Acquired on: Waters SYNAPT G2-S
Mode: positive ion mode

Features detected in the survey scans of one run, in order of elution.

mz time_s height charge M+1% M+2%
657.017 318 1.3e3 1 45 -
575.015 318 1.2e3 - - -
718.975 318 1.2e3 - - -
837.003 318 1.1e3 - - -
818.971 318 1.1e3 1 24 -
672.993 318 1.0e3 - - -
755.004 318 1.0e3 - - -
590.993 318 9.9e2 - - -
690.993 318 8.5e2 - - -
736.965 318 8.1e2 - - -
411.007 318 8.0e2 - - -
613.005 318 7.4e2 - - -
345.012 318 7.1e2 - - -
823.023 318 5.2e2 - - -
677.975 319 1.7e3 1 26 -
636.973 319 1.7e3 - - -
772.994 319 1.1e3 - - -
821.026 319 1.1e3 - - -
226.045 319 9.2e2 - - -
789.989 319 7.3e2 - - -
554.971 319 7.0e2 - - -
748.989 319 6.3e2 - - -
637.475 319 5.4e2 - - -
490.962 319 5.3e2 - - -
773.496 319 4.5e2 - - -
810.505 319 3.8e2 - - -
418.989 319 3.7e2 - - -
408.958 319 3.7e2 - - -
841.982 320 1.3e3 - - -
759.978 320 1.3e3 - - -
720.013 320 1.1e3 2 48 -
830.990 320 1.0e3 - - -
800.979 320 9.5e2 - - -
828.997 320 9.0e2 - - -
754.996 320 7.1e2 - - -
654.963 320 6.9e2 - - -
608.989 320 6.5e2 - - -
747.004 320 6.4e2 - - -
218.087 320 5.1e2 - - -
494.034 320 5.0e2 - - -
390.050 320 4.8e2 - - -
719.473 320 4.0e2 - - -
844.508 320 3.8e2 - - -
761.515 321 1.1e3 - - -
846.022 321 1.1e3 - - -
256.052 321 7.4e2 - - -
755.032 321 4.8e2 - - -
835.014 322 1.7e3 2 59 -
752.507 322 1.5e3 2 60 -
794.010 322 6.6e2 1 35 -
767.967 322 6.5e2 - - -
669.467 322 4.6e2 - - -
833.477 322 4.3e2 - - -
785.008 323 1.5e3 - - -
160.034 323 1.1e3 - - -
253.985 323 9.6e2 - - -
324.039 323 9.6e2 - - -
628.468 323 9.0e2 - - -
349.965 323 5.3e2 - - -
256.066 323 5.0e2 - - -
846.490 323 4.3e2 - - -
710.470 323 4.2e2 2 132 -
185.959 323 4.2e2 - - -
817.997 323 4.0e2 - - -
321.115 325 1.3e3 - - -
649.988 325 9.2e2 - - -
814.500 325 9.1e2 - - -
309.054 325 7.7e2 - - -
590.999 325 7.4e2 - - -
732.494 325 6.3e2 - - -
572.962 325 5.9e2 - - -
629.046 325 5.8e2 - - -
490.957 325 5.3e2 - - -
281.059 325 5.2e2 - - -
547.046 325 4.8e2 - - -
812.959 325 3.9e2 - - -
801.957 325 3.7e2 - - -
456.963 326 1.7e3 - - -
242.050 326 1.5e3 - - -
374.961 326 1.3e3 - - -
195.023 326 1.3e3 - - -
263.073 326 1.2e3 - - -
341.029 326 1.1e3 - - -
587.037 326 1.0e3 - - -
349.033 326 7.4e2 - - -
383.041 326 6.7e2 - - -
505.034 326 5.7e2 - - -
696.988 326 5.7e2 - - -
203.052 326 5.6e2 - - -
162.998 326 5.6e2 - - -
284.992 326 5.2e2 - - -
218.051 326 4.7e2 - - -
177.024 327 1.7e3 - - -
185.030 327 1.5e3 - - -
226.143 327 9.4e2 - - -
299.010 327 7.1e2 - - -
448.998 327 6.6e2 - - -
270.131 327 6.6e2 - - -
325.024 327 6.2e2 - - -
202.055 327 6.0e2 - - -
259.027 327 5.9e2 - - -
491.054 327 4.9e2 - - -
320.994 327 4.4e2 - - -
248.004 327 4.2e2 - - -
486.034 327 4.1e2 - - -
469.076 327 3.7e2 - - -
158.019 327 3.7e2 - - -
382.049 328 1.8e3 1 17 -
271.059 328 1.3e3 - - -
248.098 328 9.6e2 - - -
262.077 328 8.7e2 - - -
211.057 328 8.5e2 - - -
171.014 328 7.9e2 - - -
263.136 328 7.8e2 - - -
144.928 328 7.5e2 - - -
267.109 328 7.4e2 - - -
481.151 328 6.1e2 - - -
134.018 328 5.7e2 - - -
198.086 328 5.5e2 - - -
158.091 328 5.2e2 - - -
404.032 328 4.6e2 - - -
277.998 328 4.0e2 - - -
221.039 328 4.0e2 - - -
338.019 328 3.7e2 - - -
251.136 329 1.6e3 - - -
144.047 329 1.3e3 - - -
467.162 329 1.1e3 - - -
489.143 329 8.5e2 - - -
134.096 329 8.0e2 - - -
239.139 329 7.5e2 - - -
362.371 329 7.3e2 - - -
311.037 329 7.0e2 - - -
235.008 329 6.4e2 - - -
360.958 329 3.7e2 - - -
141.065 330 1.2e3 - - -
333.019 330 7.1e2 - - -
174.013 330 6.7e2 - - -
242.090 330 4.7e2 - - -
197.053 330 4.3e2 - - -
360.068 331 1.7e3 1 18 -
226.116 331 1.2e3 - - -
184.037 331 1.1e3 - - -
192.024 331 1.0e3 - - -
309.141 331 7.4e2 - - -
331.123 331 5.6e2 - - -
281.106 331 4.9e2 - - -
188.103 331 4.5e2 - - -
113.024 331 4.3e2 - - -
779.147 332 8.1e2 - - -
233.062 332 6.7e2 - - -
365.044 332 5.9e2 - - -
398.023 332 5.8e2 - - -
180.991 332 5.7e2 - - -
423.197 332 5.4e2 - - -
278.051 332 4.2e2 - - -
325.138 333 1.2e3 1 22 -
240.095 333 1.1e3 - - -
447.090 333 8.1e2 - - -
780.149 333 7.7e2 1 72 -
458.470 334 1.8e3 - - -
219.133 334 8.1e2 - - -
527.049 334 5.9e2 - - -
114.055 334 5.9e2 - - -
376.040 334 5.0e2 - - -
174.087 335 1.1e3 - - -
343.062 335 7.2e2 - - -
294.180 335 6.8e2 - - -
145.050 335 3.7e2 - - -
268.299 336 8.6e2 - - -
684.193 336 5.9e2 - - -
760.214 336 5.3e2 - - -
158.129 336 5.2e2 - - -
337.088 336 5.0e2 - - -
192.998 336 4.6e2 - - -
431.095 337 1.7e3 - - -
255.064 337 1.4e3 1 17 -
176.128 337 1.2e3 1 10 -
166.085 337 9.7e2 - - -
411.160 337 9.5e2 1 39 -
427.135 337 8.0e2 - - -
453.079 337 7.3e2 - - -
315.102 337 5.9e2 - - -
307.138 337 5.6e2 - - -
214.144 337 4.9e2 - - -
270.154 337 4.5e2 - - -
139.124 337 4.4e2 - - -
439.173 337 4.3e2 - - -
167.117 337 4.1e2 - - -
706.129 337 3.8e2 - - -
323.111 337 3.7e2 - - -
267.135 338 5.2e2 - - -
236.149 338 4.5e2 - - -
201.073 338 3.9e2 - - -
231.170 338 3.8e2 - - -
293.063 339 1.5e3 - - -
304.164 339 1.2e3 - - -
515.536 339 6.7e2 - - -
242.101 339 5.2e2 - - -
297.145 339 4.7e2 - - -
459.135 339 4.4e2 - - -
